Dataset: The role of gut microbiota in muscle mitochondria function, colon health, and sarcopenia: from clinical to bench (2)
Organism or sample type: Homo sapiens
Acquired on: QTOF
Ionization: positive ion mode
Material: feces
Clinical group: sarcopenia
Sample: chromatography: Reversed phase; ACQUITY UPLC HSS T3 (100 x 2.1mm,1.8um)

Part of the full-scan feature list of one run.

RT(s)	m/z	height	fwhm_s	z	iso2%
433	130.159	5.3e2	139	-	-
434	318.300	4.6e2	3	-	-
434	517.348	3.7e2	6	-	-
434	517.313	2.8e2	3	-	-
434	237.184	2.7e2	6	-	-
435	380.315	4.2e2	4	-	-
435	511.303	5.0e2	11	-	-
436	217.195	3.8e2	2	-	-
436	291.268	4.9e2	2	-	-
437	443.288	4.4e2	2	-	-
437	300.290	1.2e3	4	-	-
437	303.232	1.2e3	4	-	-
438	258.279	7.5e2	4	-	-
438	305.174	7.3e2	4	-	-
438	306.181	5.2e2	3	-	-
438	377.209	3.7e2	2	-	-
438	321.242	7.1e2	4	-	-
438	275.201	3.5e2	5	-	-
438	93.070	2.9e2	5	-	-
439	369.347	1.2e3	4	1	-
439	475.302	1.0e3	3	-	-
439	240.987	3.7e2	37	-	-
439	364.268	3.1e2	4	-	-
439	80.948	3.3e2	5	-	-
440	390.357	1.1e3	5	-	-
440	288.160	4.6e2	2	-	-
441	288.290	1.3e3	5	-	-
441	432.238	1.2e3	3	-	-
441	529.311	8.1e2	4	-	-
441	119.085	7.9e2	3	-	-
441	437.305	7.7e2	3	-	-
441	473.325	7.1e2	3	-	-
441	453.167	6.7e2	2	-	-
442	229.139	2.6e2	2	-	-
442	337.235	5.2e2	9	-	-
442	297.243	4.5e2	2	-	-
442	385.199	3.6e2	3	-	-
442	519.328	3.4e2	5	-	-
443	718.334	4.9e2	7	-	-
443	613.230	4.4e2	2	-	-
443	240.987	3.6e2	16	-	-
444	443.287	5.6e2	2	-	-
445	135.044	5.4e2	3	-	-
445	115.054	4.4e2	3	-	-
446	317.269	5.0e2	2	-	-
446	299.258	1.2e3	3	-	-
447	288.159	1.1e3	2	-	-
447	287.236	4.5e2	2	-	-
447	345.240	3.6e2	10	-	-
448	307.189	2.9e2	5	-	-
448	589.233	1.4e3	3	1	-
448	312.289	4.9e2	3	-	-
448	455.314	2.8e2	3	-	-
449	291.193	8.7e2	17	-	-
449	448.155	4.8e2	2	-	-
449	253.215	3.6e2	6	-	-
449	297.242	3.2e2	5	-	-
449	517.349	3.9e2	15	-	-
449	497.286	3.0e2	11	-	-
450	80.948	3.0e2	10	-	-
450	321.240	3.5e2	18	-	-
450	228.196	3.4e2	3	-	-
450	275.201	2.7e2	3	-	-
451	269.211	9.3e2	9	-	-
451	308.125	4.5e2	2	-	-
451	286.238	2.6e2	5	-	-
452	339.250	5.1e2	2	-	-
452	317.269	3.7e2	2	-	-
452	287.237	3.5e2	2	-	-
453	305.247	6.4e2	3	-	-
453	473.287	6.3e2	11	-	-
453	81.070	3.2e2	11	-	-
454	303.232	1.3e3	4	1	-
454	432.160	5.8e2	3	-	-
454	751.510	1.4e3	2	1	-
454	343.224	7.3e2	4	-	-
454	285.222	6.0e2	3	-	-
455	768.536	6.6e2	2	-	-
455	421.317	6.4e2	3	-	-
455	474.227	4.6e2	2	-	-
457	449.286	3.8e2	9	-	-
457	451.305	3.2e2	5	-	-
458	308.125	6.8e2	3	-	-
459	426.261	6.6e2	2	-	-
459	819.513	4.9e2	2	-	-
459	517.313	3.9e2	19	-	-
459	888.518	1.3e3	2	1	-
459	429.239	8.6e2	3	-	-
459	360.103	6.4e2	3	-	-
459	408.310	6.1e2	2	-	-
459	309.257	3.7e2	2	-	-
459	498.243	3.6e2	2	-	-
460	448.156	8.3e2	3	-	-
461	347.185	3.5e2	6	-	-
461	95.085	2.7e2	2	-	-
463	714.491	7.4e2	4	-	-
463	446.253	6.2e2	3	-	-
463	295.117	6.1e2	3	-	-
463	473.265	6.0e2	4	-	-
464	91.055	1.5e3	5	-	-
464	460.269	1.3e3	3	1	-
464	851.394	1.0e3	2	1	-
464	357.279	1.0e3	9	-	-
464	846.439	8.6e2	2	1	-
464	397.200	5.3e2	2	-	-
464	397.271	3.3e2	4	-	-
464	337.235	3.3e2	4	-	-
464	77.039	4.2e2	6	-	-
464	517.220	2.6e2	2	-	-
465	547.327	1.5e3	4	1	-
465	107.086	9.5e2	7	-	-
465	761.458	4.9e2	2	-	-
466	358.281	2.9e2	3	-	-
466	109.101	1.5e3	4	-	-
466	135.117	4.1e2	3	-	-
466	147.117	4.0e2	3	-	-
466	163.148	3.6e2	3	-	-
466	511.202	3.0e2	7	-	-
467	203.180	1.3e3	3	-	-
467	143.107	1.3e3	4	-	-
467	93.070	1.2e3	4	-	-
467	95.085	8.4e2	4	-	-
467	81.070	7.9e2	4	-	-
467	363.229	7.7e2	4	-	-
467	121.102	6.1e2	4	-	-
467	207.174	5.4e2	4	-	-
467	205.195	5.1e2	3	-	-
467	179.143	4.7e2	2	-	-
467	123.116	4.6e2	3	-	-
467	187.148	3.8e2	2	-	-
467	219.174	3.8e2	3	-	-
467	79.055	3.4e2	2	-	-
467	237.184	2.8e2	3	-	-
467	303.232	7.7e2	5	-	-
467	607.243	5.6e2	2	-	-
467	133.102	4.2e2	2	-	-
467	473.286	3.3e2	6	-	-
468	406.295	7.5e2	3	-	-
468	193.159	5.1e2	3	-	-
468	411.250	5.0e2	2	-	-
468	389.268	3.0e2	2	-	-
469	573.238	5.2e2	2	-	-
469	440.277	4.3e2	3	-	-
469	429.263	4.6e2	2	-	-
469	479.336	3.9e2	4	-	-
470	519.328	7.7e2	7	-	-
470	459.345	2.7e2	6	-	-
470	518.353	2.3e2	3	-	-
471	363.251	4.7e2	3	-	-
471	475.303	3.6e2	6	-	-
471	517.312	2.9e2	6	-	-
471	447.271	2.7e2	3	-	-
472	361.235	2.7e2	2	-	-
473	281.247	1.1e3	29	-	-
473	309.204	4.8e2	28	-	-
473	497.287	2.9e2	5	-	-
473	251.201	6.3e2	25	-	-
473	553.209	5.6e2	2	-	-
473	531.228	4.3e2	7	-	-
473	228.197	2.6e2	5	-	-
474	595.220	4.4e2	2	-	-
474	469.291	8.7e2	3	-	-
475	94.041	4.6e2	252	-	-
475	80.948	3.4e2	6	-	-
476	454.142	7.4e2	2	-	-
476	449.251	3.5e2	4	-	-
476	240.987	3.5e2	8	-	-
477	119.086	7.6e2	4	-	-
477	453.167	7.2e2	3	-	-
477	262.981	6.9e2	28	-	-
478	470.136	5.6e2	2	-	-
478	553.210	4.4e2	3	-	-
479	169.122	6.8e2	3	-	-
479	455.315	6.1e2	6	-	-
479	473.326	4.4e2	4	-	-
479	518.352	3.1e2	6	-	-
479	462.258	1.1e3	4	-	-
479	289.179	3.4e2	2	-	-
480	346.332	2.6e2	7	-	-
480	435.272	8.3e2	9	-	-
480	448.155	4.8e2	4	-	-
480	360.102	4.2e2	5	-	-
480	69.994	2.7e2	3	-	-
481	430.315	3.4e2	3	-	-
481	475.303	2.9e2	3	-	-
481	511.302	2.8e2	10	-	-
481	95.086	3.4e2	5	-	-
482	363.250	5.8e2	3	-	-
483	345.240	6.4e2	7	-	-
483	305.247	4.2e2	6	-	-
483	321.240	7.7e2	28	-	-
483	81.070	3.4e2	11	-	-
483	361.235	3.4e2	3	-	-
483	207.158	2.8e2	5	-	-
484	240.987	2.8e2	7	-	-
484	229.141	2.9e2	4	-	-
484	570.915	2.6e2	3	-	-
485	338.967	5.4e2	28	-	-
485	89.060	3.4e2	14	-	-
485	332.279	3.5e2	22	-	-
486	453.167	7.0e2	3	-	-
486	432.238	9.5e2	4	-	-
486	119.085	4.6e2	6	-	-
487	277.180	7.5e2	3	-	-
487	457.293	5.2e2	7	-	-
487	589.234	4.2e2	3	-	-
487	515.333	3.4e2	2	-	-
487	104.993	8.8e2	27	-	-
487	349.199	8.8e2	3	-	-
487	334.141	3.8e2	2	-	-
488	517.349	9.5e2	23	1	-
488	501.318	2.9e2	5	-	-
488	95.085	2.8e2	4	-	-
488	497.286	5.9e2	7	-	-
488	475.304	4.1e2	4	-	-
488	579.226	4.0e2	3	-	-
489	341.353	7.6e2	4	-	-
489	459.345	3.3e2	4	-	-
490	484.240	3.8e2	2	-	-
490	299.258	3.3e2	3	-	-
491	363.250	3.9e2	3	-	-
491	531.228	1.5e3	3	1	-
492	326.175	1.1e3	3	-	-
492	261.101	2.8e2	4	-	-
493	313.123	7.2e2	3	-	-
494	240.987	3.6e2	5	-	-
495	451.266	1.0e3	3	-	-
495	346.258	3.6e2	15	-	-
496	418.389	8.6e2	5	-	-
496	446.311	6.4e2	2	-	-
497	334.141	4.3e2	2	-	-
497	449.287	4.5e2	8	-	-
497	718.333	3.5e2	4	-	-
498	431.253	1.1e3	3	-	-
498	823.541	9.5e2	3	1	-
498	767.580	9.2e2	3	1	-
498	410.326	7.2e2	3	-	-
498	473.240	6.7e2	3	-	-
498	516.233	4.1e2	3	-	-
498	339.268	4.0e2	2	-	-
498	286.310	3.6e2	6	-	-
499	453.299	3.9e2	2	-	-
499	81.070	2.5e2	2	-	-
500	511.302	8.0e2	3	-	-
500	805.556	7.6e2	2	-	-
500	852.623	1.0e3	2	1	-
500	335.219	8.4e2	4	-	-
500	373.274	5.3e2	3	-	-
500	289.253	4.0e2	3	-	-
500	95.085	3.2e2	6	-	-
500	415.211	2.8e2	2	-	-
501	295.227	1.0e3	4	-	-
501	313.237	6.2e2	3	-	-
501	429.239	5.4e2	2	-	-
501	501.317	4.6e2	16	-	-
501	475.303	3.3e2	9	-	-
501	499.301	3.4e2	9	-	-
501	519.328	2.9e2	4	-	-
502	897.674	1.3e3	2	1	-
502	476.304	1.2e3	3	-	-
502	477.314	7.9e2	3	-	-
502	547.359	4.7e2	8	-	-
502	289.190	4.0e2	2	-	-
502	334.141	3.9e2	3	-	-
502	545.343	3.8e2	6	-	-
502	309.205	3.0e2	3	-	-
503	443.315	1.2e3	3	-	-
503	314.269	9.9e2	42	-	-
503	437.306	5.1e2	5	-	-
504	455.315	3.9e2	6	-	-
504	473.326	3.3e2	3	-	-
504	482.312	3.2e2	3	-	-
504	513.318	5.9e2	8	-	-
504	475.341	2.9e2	2	-	-
505	353.247	7.1e2	3	-	-
505	459.346	4.8e2	14	-	-
505	307.227	3.9e2	2	-	-
505	495.308	1.1e3	3	-	-
505	267.158	3.3e2	2	-	-
505	80.948	3.1e2	3	-	-
506	415.211	3.5e2	2	-	-
506	298.347	4.6e2	5	-	-
507	338.967	3.7e2	14	-	-
507	158.997	3.1e2	7	-	-
507	328.190	8.8e2	3	-	-
508	262.981	6.4e2	36	-	-
508	535.199	4.0e2	2	-	-
508	385.343	3.2e2	2	-	-
508	251.200	3.2e2	10	-	-
508	291.194	3.1e2	11	-	-
508	309.204	2.9e2	5	-	-
509	424.282	7.4e2	4	-	-
509	157.974	6.1e2	60	-	-
509	313.274	4.0e2	2	-	-
509	356.352	1.5e3	5	1	-
509	229.141	3.2e2	14	-	-
510	476.274	7.5e2	3	-	-
510	515.333	6.1e2	19	-	-
510	298.246	4.2e2	30	-	-
510	81.070	3.7e2	9	-	-
510	531.328	1.1e3	3	-	-
510	473.325	7.4e2	3	-	-
510	320.228	3.5e2	12	-	-
511	420.275	6.1e2	6	-	-
511	455.311	3.1e2	2	-	-
511	415.211	9.0e2	3	-	-
511	385.237	8.2e2	6	-	-
511	425.229	6.8e2	5	-	-
511	207.159	2.4e2	4	-	-
512	437.193	9.9e2	3	-	-
512	400.379	3.0e2	3	-	-
512	347.256	2.8e2	3	-	-
513	180.978	1.3e3	18	-	-
513	555.259	7.2e2	4	-	-
514	353.247	8.5e2	3	-	-
514	553.189	4.5e2	2	-	-
515	600.416	3.9e2	6	-	-
515	433.256	7.3e2	3	-	-
515	345.240	6.8e2	7	-	-
515	291.194	3.2e2	9	-	-
516	573.239	1.3e3	3	1	-
516	437.305	6.8e2	8	-	-
516	305.247	4.8e2	6	-	-
516	475.341	4.6e2	19	-	-
516	158.997	2.9e2	6	-	-
517	353.302	8.3e2	3	-	-
517	419.294	4.6e2	4	-	-
518	445.330	4.9e2	2	-	-
518	245.151	9.3e2	3	-	-
520	432.160	5.1e2	2	-	-
520	501.317	3.0e2	9	-	-
520	547.360	2.7e2	2	-	-
520	570.915	2.4e2	7	-	-
520	344.108	7.1e2	3	-	-
520	492.245	4.9e2	4	-	-
520	457.330	4.2e2	25	-	-
521	907.576	7.4e2	2	1	-
521	444.362	5.0e2	11	-	-
521	313.274	4.2e2	3	-	-
521	498.256	4.8e2	4	-	-
521	448.155	4.0e2	2	-	-
522	311.222	3.6e2	17	-	-
522	346.258	2.7e2	5	-	-
522	165.091	3.8e2	19	-	-
522	417.261	3.7e2	4	-	-
523	441.336	1.3e3	8	1	-
523	499.239	6.8e2	2	-	-
523	332.279	4.6e2	53	-	-
523	444.323	3.6e2	3	-	-
523	320.228	3.5e2	3	-	-
523	229.140	3.3e2	23	-	-
524	279.232	1.2e3	78	-	-
524	400.342	1.0e3	6	-	-
524	499.302	5.8e2	5	-	-
524	298.246	3.8e2	13	-	-
524	330.207	1.4e3	3	-	-
525	479.276	2.7e2	9	-	-
526	501.354	1.1e3	14	-	-
526	459.346	1.1e3	5	1	-
526	295.226	4.0e2	40	-	-
526	411.358	3.6e2	3	-	-
526	496.339	1.3e3	4	1	-
527	337.235	8.3e2	43	-	-
527	317.207	4.7e2	2	-	-
527	502.357	4.2e2	13	-	-
527	347.258	3.5e2	2	-	-
527	374.363	3.2e2	9	-	-
528	513.318	1.2e3	4	1	-
528	600.416	4.2e2	13	-	-
528	473.326	2.8e2	2	-	-
528	433.255	5.8e2	7	-	-
528	158.964	3.8e2	23	-	-
528	291.194	3.0e2	5	-	-
529	437.305	3.4e2	5	-	-
530	89.060	3.3e2	13	-	-
530	483.307	1.1e3	4	-	-
530	332.331	8.7e2	5	-	-
530	495.307	4.3e2	6	-	-
531	320.228	4.1e2	11	-	-
532	416.166	8.6e2	3	-	-
532	427.389	8.0e2	3	-	-
532	449.370	5.6e2	2	-	-
532	207.159	3.0e2	7	-	-
533	313.123	9.5e2	3	-	-
534	303.232	3.9e2	3	-	-
535	455.315	5.1e2	5	-	-
535	473.326	3.8e2	5	-	-
536	475.341	9.7e2	3	-	-
536	457.330	7.8e2	4	-	-
536	439.320	2.9e2	2	-	-
537	289.253	6.5e2	4	-	-
538	415.245	4.6e2	2	-	-
538	502.290	4.2e2	5	-	-
539	480.308	9.0e2	6	1	-
540	478.321	1.2e3	4	1	-
540	349.273	4.9e2	8	-	-
540	426.354	3.6e2	9	-	-
541	407.277	3.9e2	6	-	-
541	207.159	3.5e2	11	-	-
541	460.279	7.5e2	4	-	-
